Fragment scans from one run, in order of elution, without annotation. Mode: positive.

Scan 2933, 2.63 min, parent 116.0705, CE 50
M/Z|Relative
70.0650|1.00
116.0705|0.23

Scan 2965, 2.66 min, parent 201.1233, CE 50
M/Z|Relative
186.1485|1.00
191.8556|0.88
160.2634|0.84
55.7958|0.84
66.2605|0.81

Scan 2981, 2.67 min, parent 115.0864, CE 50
M/Z|Relative
70.0650|1.00
115.0868|0.08

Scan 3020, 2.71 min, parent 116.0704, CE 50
M/Z|Relative
70.0650|1.00
116.0705|0.23

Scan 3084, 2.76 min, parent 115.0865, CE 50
M/Z|Relative
70.0650|1.00
115.0867|0.09

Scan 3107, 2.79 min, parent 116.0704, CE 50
M/Z|Relative
70.0650|1.00
116.0705|0.22

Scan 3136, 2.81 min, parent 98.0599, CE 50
M/Z|Relative
70.0650|1.00
98.0602|0.21

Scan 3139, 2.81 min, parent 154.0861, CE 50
M/Z|Relative
154.0869|1.00
108.0804|0.52
50.0554|0.47
43.7500|0.43

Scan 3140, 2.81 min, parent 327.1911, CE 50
M/Z|Relative
114.0552|1.00
168.1019|0.56
131.0024|0.44
240.4157|0.43
77.6077|0.40
55.3978|0.35
73.4128|0.33
111.6282|0.32
157.4282|0.30
104.2581|0.29

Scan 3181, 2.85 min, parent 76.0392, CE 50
M/Z|Relative
76.0395|1.00
58.0651|0.27
50.7432|0.23

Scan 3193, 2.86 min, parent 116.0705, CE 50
M/Z|Relative
70.0650|1.00
116.0705|0.23

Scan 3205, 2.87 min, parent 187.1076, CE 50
M/Z|Relative
70.0651|1.00
94.5565|0.21
103.6555|0.20
100.4538|0.19

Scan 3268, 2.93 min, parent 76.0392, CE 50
M/Z|Relative
76.0393|1.00
64.6679|0.25
67.7301|0.24
63.8989|0.23

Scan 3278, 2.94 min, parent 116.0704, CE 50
M/Z|Relative
70.0650|1.00
116.0705|0.23

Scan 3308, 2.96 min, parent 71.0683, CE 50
M/Z|Relative
71.0683|1.00
42.6940|0.06
55.0543|0.06

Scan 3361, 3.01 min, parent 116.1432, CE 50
M/Z|Relative
70.0650|1.00

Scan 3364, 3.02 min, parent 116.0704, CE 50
M/Z|Relative
70.0650|1.00
116.0705|0.21

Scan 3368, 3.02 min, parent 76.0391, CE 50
M/Z|Relative
76.0393|1.00
44.5062|0.24
55.6339|0.24
59.1004|0.21
47.7700|0.21
58.8934|0.21
64.0653|0.21

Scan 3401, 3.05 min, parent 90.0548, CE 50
M/Z|Relative
44.0494|1.00
90.0551|0.05

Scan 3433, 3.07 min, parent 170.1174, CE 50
M/Z|Relative
70.0651|1.00
170.1175|0.93
130.9792|0.50

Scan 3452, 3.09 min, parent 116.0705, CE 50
M/Z|Relative
70.0650|1.00
116.0705|0.22

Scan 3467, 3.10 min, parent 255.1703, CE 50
M/Z|Relative
86.0963|1.00
210.1303|0.65
51.0079|0.45
84.9211|0.45
70.0650|0.44

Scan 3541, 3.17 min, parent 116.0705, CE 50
M/Z|Relative
70.0650|1.00
116.0705|0.22

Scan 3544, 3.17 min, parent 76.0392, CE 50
M/Z|Relative
76.0393|1.00
59.0674|0.68
52.9884|0.36
46.0331|0.34
65.5693|0.33
50.7497|0.33

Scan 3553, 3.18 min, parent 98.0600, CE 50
M/Z|Relative
70.0651|1.00
98.0601|0.13

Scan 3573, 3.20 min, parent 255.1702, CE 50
M/Z|Relative
86.0965|1.00
210.1318|0.90
255.1721|0.63
74.0848|0.59
247.9175|0.54

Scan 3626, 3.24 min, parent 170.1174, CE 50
M/Z|Relative
70.0653|1.00
170.1172|0.87
40.5062|0.68
64.9402|0.61
45.8619|0.61
94.3316|0.58

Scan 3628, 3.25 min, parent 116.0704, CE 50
M/Z|Relative
70.0650|1.00
116.0705|0.21

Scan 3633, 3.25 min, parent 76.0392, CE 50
M/Z|Relative
76.0392|1.00
58.0653|0.27
59.2567|0.25

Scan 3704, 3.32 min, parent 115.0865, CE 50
M/Z|Relative
70.0650|1.00
115.0870|0.10

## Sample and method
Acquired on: Thermo Orbitrap Exploris 240
Sample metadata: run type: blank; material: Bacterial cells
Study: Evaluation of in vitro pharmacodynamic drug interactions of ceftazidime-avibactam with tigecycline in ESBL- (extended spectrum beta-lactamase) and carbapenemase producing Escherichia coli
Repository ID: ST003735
